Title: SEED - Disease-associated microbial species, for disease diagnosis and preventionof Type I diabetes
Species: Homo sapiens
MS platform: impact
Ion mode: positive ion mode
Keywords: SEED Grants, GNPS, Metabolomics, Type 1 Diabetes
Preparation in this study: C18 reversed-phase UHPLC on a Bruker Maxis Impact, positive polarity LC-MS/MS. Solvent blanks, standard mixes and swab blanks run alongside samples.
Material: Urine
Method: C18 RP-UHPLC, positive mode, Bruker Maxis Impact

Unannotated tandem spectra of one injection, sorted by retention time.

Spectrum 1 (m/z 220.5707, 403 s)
{77.0385, 15},{95.0485, 11},{105.0333, 82}
{106.0357, 8},{117.0004, 9},{160.9895, 20}
{179.0005, 52},{180.0039, 4},{197.0106, 70}
{198.0133, 5},{215.0205, 100},{216.0232, 8}

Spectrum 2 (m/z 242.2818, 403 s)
{95.0463, 9},{98.9838, 5},{105.0335, 82}
{133.0984, 6},{135.0078, 5},{150.9837, 6}
{160.9909, 13},{168.9881, 4},{179.0000, 47}
{197.0106, 71},{198.0174, 9},{209.0264, 6}
{215.0194, 100},{216.0237, 9},{217.0142, 5}
{233.0293, 10},{242.2808, 39}

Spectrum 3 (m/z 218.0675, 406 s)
{77.0390, 17},{95.0473, 23},{105.0333, 100}
{106.0370, 9},{117.0016, 6},{150.9829, 7}
{160.9923, 29},{163.0732, 6},{179.0003, 49}
{197.0108, 82},{215.0200, 96}

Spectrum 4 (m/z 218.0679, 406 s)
{77.0397, 16},{95.0487, 13},{105.0337, 83}
{106.0355, 13},{151.0412, 5},{160.9893, 20}
{168.9939, 4},{171.0337, 5},{178.9994, 46}
{184.0015, 4},{185.0461, 7},{189.0471, 4}
{193.0337, 5},{197.0101, 76},{198.0141, 5}
{215.0200, 100},{216.0257, 5}

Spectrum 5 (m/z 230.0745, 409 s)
{77.0393, 7},{95.0485, 10},{105.0340, 90}
{117.0008, 4},{160.9895, 18},{163.0737, 4}
{179.0003, 41},{197.0104, 71},{213.0783, 5}
{215.0204, 100},{216.0222, 5},{217.0723, 8}

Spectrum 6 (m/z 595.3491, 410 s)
{89.0595, 5},{121.0641, 2},{133.0858, 8}
{144.0766, 4},{166.0898, 4},{177.1115, 5}
{180.1021, 2},{188.1040, 2},{247.2048, 5}
{291.2304, 3},{301.1529, 5},{302.1562, 4}
{321.2404, 2},{363.1757, 2},{407.2040, 4}
{451.2281, 5},{495.2554, 4},{592.3607, 3}
{592.4114, 4},{593.3432, 28},{593.6772, 25}
{595.3489, 100}

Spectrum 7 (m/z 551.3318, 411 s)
{89.0615, 7},{121.0668, 4},{133.0883, 11}
{144.0792, 3},{147.0819, 2},{165.0939, 2}
{166.0922, 2},{177.1150, 7},{247.2084, 6}
{291.2332, 2},{363.1833, 3},{407.2092, 6}
{451.2361, 7},{495.2611, 4},{548.3851, 6}
{549.3262, 51},{549.6595, 40},{551.3317, 100}

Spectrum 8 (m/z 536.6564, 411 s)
{89.0615, 9},{121.0666, 7},{133.0879, 12}
{144.0782, 4},{177.1148, 7},{247.2091, 5}
{251.0845, 3},{277.1007, 4},{337.2098, 6}
{407.2093, 6},{451.2365, 10},{495.2586, 5}
{533.3674, 4},{534.3469, 46},{534.6503, 80}
{534.8479, 27},{534.9839, 62},{536.6555, 100}

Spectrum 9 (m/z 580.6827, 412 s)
{85.1028, 2},{89.0616, 8},{121.0659, 4}
{133.0879, 9},{144.0793, 3},{147.0832, 2}
{166.0929, 3},{177.1141, 6},{209.0813, 3}
{247.2099, 6},{251.0852, 2},{291.2379, 3}
{337.2110, 4},{355.2201, 2},{391.2121, 3}
{407.2078, 5},{451.2367, 7},{495.2614, 4}
{539.2921, 2},{577.3823, 6},{578.3739, 17}
{578.6764, 41},{578.8760, 10},{579.0120, 38}
{580.6818, 100}

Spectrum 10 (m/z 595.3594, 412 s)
{85.1032, 2},{87.0454, 2},{89.0620, 5}
{121.0670, 2},{133.0880, 9},{144.0788, 5}
{147.0827, 2},{166.0930, 3},{177.1148, 4}
{180.1036, 2},{188.1051, 2},{247.2104, 4}
{277.1024, 2},{291.2360, 2},{301.1569, 3}
{302.1642, 4},{363.1816, 2},{407.2105, 4}
{451.2386, 5},{495.2630, 4},{592.3601, 3}
{592.4031, 2},{592.8586, 2},{593.3514, 28}
{593.6870, 25},{595.3603, 100}

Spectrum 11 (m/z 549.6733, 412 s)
{89.0619, 31},{102.0694, 11},{121.0662, 23}
{133.0881, 52},{144.0797, 12},{165.0926, 12}
{177.1156, 29},{193.1251, 11},{221.1412, 14}
{247.2073, 32},{251.0829, 15},{291.2364, 18}
{337.2109, 22},{363.1814, 13},{407.2100, 26}
{451.2366, 31},{495.2617, 27},{546.3758, 59}
{547.3755, 100}

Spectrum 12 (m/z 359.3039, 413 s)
{81.0730, 29},{91.0581, 10},{93.0723, 22}
{95.0887, 45},{105.0368, 23},{105.0732, 10}
{107.0892, 36},{109.1039, 47},{119.0896, 17}
{121.1045, 57},{123.1205, 18},{133.1051, 26}
{135.1209, 100},{136.1232, 10},{147.1219, 23}
{149.0995, 10},{149.1366, 70},{151.1162, 18}
{153.0937, 10},{161.1360, 20},{163.0791, 22}
{163.1517, 37},{167.1117, 10},{175.1540, 12}
{177.1333, 13},{177.1692, 17},{181.1272, 12}
{187.1521, 10},{189.1694, 17},{195.1434, 22}
{203.1840, 13},{209.1601, 11},{249.1925, 12}
{263.2082, 15},{323.2803, 13},{359.3045, 36}

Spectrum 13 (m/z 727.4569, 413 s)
{89.0627, 2},{121.0680, 1},{133.0897, 5}
{144.0811, 2},{147.0842, 1},{165.0949, 1}
{166.0947, 2},{177.1173, 2},{188.1082, 1}
{210.1229, 1},{221.1440, 1},{232.1380, 1}
{247.2130, 3},{248.2160, 1},{291.2405, 2}
{292.2417, 1},{363.1885, 1},{407.2144, 1}
{451.2424, 2},{495.2698, 1},{724.4473, 4}
{724.9522, 3},{725.4570, 3},{727.4567, 100}

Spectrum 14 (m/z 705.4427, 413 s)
{89.0625, 2},{121.0687, 1},{133.0896, 4}
{144.0812, 2},{165.0957, 1},{166.0951, 2}
{177.1170, 2},{188.1093, 1},{210.1238, 1}
{221.1450, 1},{247.2122, 3},{248.2175, 1}
{291.2411, 2},{337.2148, 1},{355.2284, 1}
{359.3047, 1},{363.1891, 1},{365.1454, 1}
{407.2143, 2},{451.2411, 1},{452.2466, 1}
{495.2689, 1},{663.4121, 1},{702.4337, 4}
{702.9382, 3},{703.4399, 2},{705.4427, 100}

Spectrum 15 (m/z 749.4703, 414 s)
{89.0629, 3},{121.0688, 1},{133.0898, 4}
{135.1210, 1},{144.0811, 3},{147.0853, 1}
{149.1365, 1},{163.1525, 1},{165.0953, 1}
{166.0947, 2},{177.1174, 3},{177.1684, 1}
{188.1084, 1},{195.1432, 1},{210.1227, 1}
{221.1459, 1},{232.1381, 1},{247.2130, 3}
{248.2170, 1},{249.1913, 1},{291.2399, 2}
{292.2443, 1},{323.2820, 1},{341.2938, 1}
{359.3046, 9},{360.3085, 1},{363.1883, 1}
{371.1742, 1},{407.2154, 2},{451.2422, 2}
{495.2688, 1},{539.3001, 1},{746.4615, 4}
{746.9733, 3},{747.4818, 2},{749.4713, 100}

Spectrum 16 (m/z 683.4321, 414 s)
{85.1042, 1},{89.0632, 2},{121.0682, 1}
{133.0901, 4},{144.0813, 2},{147.0854, 1}
{165.0959, 1},{166.0959, 1},{177.1176, 2}
{188.1098, 1},{221.1460, 1},{247.2135, 3}
{248.2162, 1},{291.2410, 2},{363.1894, 1}
{365.1452, 1},{366.1510, 1},{407.2172, 1}
{451.2450, 2},{495.2718, 1},{680.4229, 5}
{680.9240, 3},{681.4287, 2},{681.9280, 1}
{683.4314, 100}

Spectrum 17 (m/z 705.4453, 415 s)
{89.0627, 2},{121.0681, 1},{133.0900, 4}
{144.0818, 2},{147.0844, 1},{165.0964, 1}
{166.0952, 1},{177.1175, 2},{188.1096, 1}
{210.1259, 1},{221.1460, 1},{232.1385, 1}
{247.2131, 3},{248.2156, 1},{291.2415, 2}
{337.2144, 1},{359.3056, 1},{363.1866, 1}
{365.1480, 1},{407.2164, 1},{408.2198, 1}
{451.2430, 2},{495.2708, 1},{539.2982, 1}
{702.4376, 4},{702.9398, 4},{703.4431, 2}
{705.4453, 100}

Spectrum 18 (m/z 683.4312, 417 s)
{89.0627, 2},{121.0687, 1},{133.0901, 3}
{144.0819, 2},{147.0847, 1},{165.0956, 1}
{166.0957, 2},{177.1176, 2},{188.1095, 1}
{210.1236, 1},{221.1440, 1},{247.2132, 3}
{248.2156, 1},{291.2415, 2},{341.2771, 1}
{363.1884, 1},{365.1478, 1},{366.1517, 1}
{407.2167, 1},{451.2441, 2},{495.2708, 1}
{680.4214, 5},{680.9258, 3},{681.4286, 2}
{681.9288, 1},{683.4313, 100}

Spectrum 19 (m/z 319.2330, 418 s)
{93.0729, 7},{95.0882, 5},{109.0797, 5}
{121.1036, 5},{147.0004, 7},{149.0632, 10}
{151.0680, 7},{163.0357, 5},{171.0337, 7}
{189.0484, 7},{207.0644, 6},{209.0549, 8}
{215.0330, 6},{227.0629, 14},{231.0962, 9}
{233.0763, 7},{245.0742, 42},{246.0824, 5}
{247.0956, 6},{257.1065, 5},{257.1518, 5}
{263.0865, 27},{271.0882, 5},{271.1254, 5}
{275.1629, 26},{293.1628, 7},{295.2039, 12}
{317.2152, 9},{319.2325, 100}

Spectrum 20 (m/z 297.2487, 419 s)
{67.0582, 13},{79.0560, 10},{81.0731, 53}
{91.0570, 12},{93.0730, 22},{95.0880, 54}
{97.1047, 7},{107.0884, 19},{109.1040, 25}
{119.0892, 13},{121.1046, 21},{123.1201, 8}
{125.0986, 8},{127.1141, 9},{131.0896, 7}
{133.1055, 8},{135.1196, 17},{137.1357, 9}
{139.1142, 7},{149.1357, 9},{153.1298, 7}
{155.1463, 30},{169.1266, 100},{169.1622, 21}
{170.1305, 13},{171.0368, 8},{183.1417, 50}
{184.1442, 7},{189.0478, 9},{207.0600, 7}
{227.0645, 20},{245.0752, 17},{251.2423, 8}
{263.0867, 12},{279.2355, 11},{297.2454, 13}

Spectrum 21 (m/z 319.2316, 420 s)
{71.0873, 7},{96.0708, 10},{105.0370, 7}
{109.0766, 13},{110.0870, 8},{123.0901, 6}
{125.0999, 6},{150.0645, 9},{151.0656, 6}
{163.0318, 10},{171.0339, 6},{189.0468, 8}
{197.0207, 10},{209.0527, 6},{215.0269, 9}
{227.0630, 20},{243.0993, 6},{245.0760, 70}
{263.0851, 31},{273.1698, 6},{295.2002, 10}
{317.2058, 17},{319.2313, 100}

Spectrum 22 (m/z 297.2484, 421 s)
{67.0575, 7},{79.0570, 7},{81.0728, 26}
{83.0879, 8},{91.0569, 5},{93.0722, 14}
{95.0880, 53},{96.0919, 4},{97.0666, 5}
{97.1026, 5},{107.0887, 8},{109.1037, 30}
{113.0618, 7},{119.0880, 5},{121.1039, 13}
{123.1188, 8},{127.0791, 4},{127.1156, 6}
{131.0884, 6},{133.1032, 5},{135.1197, 19}
{137.1366, 5},{141.1311, 4},{149.1360, 5}
{153.1314, 8},{155.1474, 16},{169.1260, 66}
{169.1622, 31},{170.1302, 7},{183.1417, 100}
{184.1450, 10},{245.0740, 6},{251.2420, 16}
{279.2388, 6},{297.2459, 6}

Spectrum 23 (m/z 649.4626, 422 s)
{133.0885, 1},{319.2340, 1},{337.1115, 9}
{338.1136, 2},{353.2077, 1},{369.1790, 1}
{371.2151, 1},{646.4034, 1},{646.8973, 1}
{647.4074, 2},{649.4628, 100}

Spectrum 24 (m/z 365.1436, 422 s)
{71.0891, 4},{89.0631, 5},{105.0372, 4}
{107.0891, 4},{109.1047, 4},{121.1040, 5}
{133.0886, 8},{243.1024, 5},{245.0776, 5}
{347.3442, 6},{353.2056, 5},{355.2327, 4}
{358.2454, 4},{362.7405, 4},{363.2574, 7}
{363.3496, 6},{365.1440, 100}

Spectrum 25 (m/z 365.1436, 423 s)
{105.0363, 6},{105.0724, 5},{107.0888, 5}
{135.1185, 4},{163.0315, 6},{177.0099, 4}
{181.0402, 4},{189.0454, 5},{243.1037, 5}
{251.0844, 4},{277.1038, 7},{307.2676, 4}
{340.7131, 4},{341.2084, 5},{353.2089, 7}
{362.7445, 7},{365.1438, 100}

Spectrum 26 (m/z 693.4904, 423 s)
{319.2318, 2},{320.2350, 1},{337.1121, 2}
{353.2085, 1},{371.2168, 1},{379.1610, 3}
{380.1599, 1},{631.4323, 1},{689.9477, 1}
{690.4318, 11},{690.9330, 9},{691.4360, 6}
{691.9355, 1},{693.4908, 100}

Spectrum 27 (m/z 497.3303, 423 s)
{85.1038, 1},{89.0621, 3},{98.9862, 4}
{133.0882, 2},{155.0138, 11},{173.0241, 1}
{177.1160, 2},{233.0767, 1},{241.2214, 4}
{277.0996, 1},{353.2065, 1},{371.2180, 1}
{431.2585, 4},{433.2024, 1},{449.2668, 8}
{450.2769, 1},{451.2140, 1},{477.3080, 1}
{494.3236, 9},{494.8245, 6},{495.3191, 7}
{497.3308, 100}

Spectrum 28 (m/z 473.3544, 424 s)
{133.0889, 1},{471.3084, 1},{473.3550, 100}

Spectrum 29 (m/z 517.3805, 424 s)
{89.0622, 1},{133.0893, 1},{177.1155, 1}
{515.3306, 2},{517.3820, 100}

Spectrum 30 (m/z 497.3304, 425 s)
{89.0624, 2},{98.9875, 2},{133.0890, 3}
{155.0137, 6},{173.0241, 1},{177.1161, 1}
{229.0501, 1},{241.2206, 3},{251.0867, 1}
{333.1945, 1},{353.2049, 1},{431.2608, 1}
{433.2003, 1},{449.2675, 3},{481.2735, 1}
{494.3226, 10},{494.8261, 8},{495.3211, 6}
{495.8289, 1},{497.3307, 100}

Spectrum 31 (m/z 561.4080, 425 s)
{89.0615, 1},{133.0883, 1},{559.3514, 2}
{561.4093, 100}

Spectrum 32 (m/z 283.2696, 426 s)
{67.0576, 10},{69.0730, 45},{71.0884, 12}
{79.0566, 30},{81.0726, 58},{83.0511, 9}
{83.0884, 82},{85.1036, 17},{91.0574, 16}
{93.0720, 73},{95.0880, 79},{97.0673, 50}
{97.1037, 59},{105.0733, 7},{107.0883, 88}
{109.1037, 41},{111.0835, 32},{111.1189, 26}
{115.0787, 7},{121.1040, 96},{122.1076, 8}
{123.1194, 16},{125.0993, 31},{135.1198, 100}
{136.1232, 14},{137.1355, 8},{139.1147, 42}
{149.1358, 70},{153.1298, 28},{163.1522, 49}
{167.1472, 20},{177.1681, 26},{181.1625, 11}
{191.1842, 19},{195.1787, 7},{247.2471, 19}

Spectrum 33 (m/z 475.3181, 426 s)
{473.3550, 100},{475.3173, 23}

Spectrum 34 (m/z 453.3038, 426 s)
{89.0624, 5},{133.0890, 4},{151.0786, 3}
{152.0831, 2},{177.1153, 1},{233.0748, 2}
{241.2204, 6},{251.0846, 5},{275.1152, 3}
{277.1045, 3},{339.2237, 2},{428.2821, 4}
{428.7798, 2},{450.2946, 36},{450.7968, 24}
{451.2994, 10},{453.3038, 100}

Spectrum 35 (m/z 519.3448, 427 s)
{516.3365, 7},{517.3825, 100},{519.3446, 64}

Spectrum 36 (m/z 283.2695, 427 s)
{67.0573, 9},{69.0728, 49},{71.0884, 8}
{79.0572, 34},{81.0723, 52},{83.0520, 11}
{83.0882, 87},{85.0675, 8},{85.1036, 15}
{91.0568, 15},{93.0723, 84},{95.0882, 81}
{97.0670, 68},{97.1041, 74},{105.0467, 8}
{107.0881, 90},{108.0911, 7},{109.1035, 46}
{111.0828, 35},{111.1200, 24},{115.0779, 7}
{121.1040, 89},{122.1076, 8},{123.1197, 15}
{125.0993, 37},{135.1201, 100},{137.1359, 8}
{139.1147, 42},{149.1358, 84},{153.1309, 27}
{163.1517, 43},{167.1469, 16},{177.1680, 31}
{181.1634, 11},{191.1839, 16},{247.2488, 18}

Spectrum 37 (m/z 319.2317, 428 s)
{81.0727, 11},{93.0758, 17},{95.0888, 23}
{97.0678, 10},{97.1017, 9},{97.9724, 11}
{107.0896, 23},{109.1044, 16},{121.1035, 19}
{135.1214, 24},{149.1371, 15},{151.0691, 14}
{161.0675, 20},{161.1354, 10},{163.0317, 13}
{163.1514, 14},{167.1484, 9},{171.0411, 10}
{177.0464, 10},{181.0552, 12},{183.0842, 21}
{185.0507, 10},{187.0673, 13},{189.0485, 14}
{205.0933, 16},{207.0573, 41},{233.0753, 34}
{245.0721, 9},{245.1126, 12},{251.0846, 29}
{273.1469, 15},{277.1003, 29},{296.1988, 18}
{301.1786, 9},{317.1917, 11},{319.2323, 100}

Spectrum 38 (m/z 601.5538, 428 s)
{85.1040, 5},{97.1041, 5},{109.1039, 4}
{111.0828, 5},{111.1196, 4},{115.0782, 4}
{121.1042, 6},{125.0989, 8},{129.0941, 6}
{135.1196, 12},{139.1150, 13},{143.1099, 7}
{149.1357, 13},{153.1309, 14},{157.1261, 8}
{163.1517, 12},{167.1475, 13},{171.1419, 8}
{177.1679, 10},{181.1626, 10},{185.1574, 8}
{191.1833, 7},{195.1791, 9},{199.1740, 9}
{209.1942, 7},{213.1900, 7},{227.2053, 6}
{233.0831, 10},{247.2474, 46},{248.2508, 10}
{265.2584, 77},{266.2622, 18},{283.2699, 100}
{284.2733, 23},{381.1042, 12},{479.1785, 6}

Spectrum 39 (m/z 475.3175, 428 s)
{472.3100, 16},{472.8110, 12},{473.3562, 100}
{475.3179, 89}

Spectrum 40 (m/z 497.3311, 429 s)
{89.0619, 2},{98.9864, 1},{133.0890, 2}
{144.0810, 1},{155.0139, 2},{166.0934, 1}
{177.1166, 2},{221.1437, 1},{241.2202, 1}
{251.0859, 1},{277.1020, 1},{289.1682, 1}
{294.3250, 1},{319.1434, 1},{333.1970, 1}
{339.2270, 1},{472.3110, 1},{494.3220, 12}
{494.8244, 10},{495.3245, 5},{495.8269, 1}
{497.3315, 100}
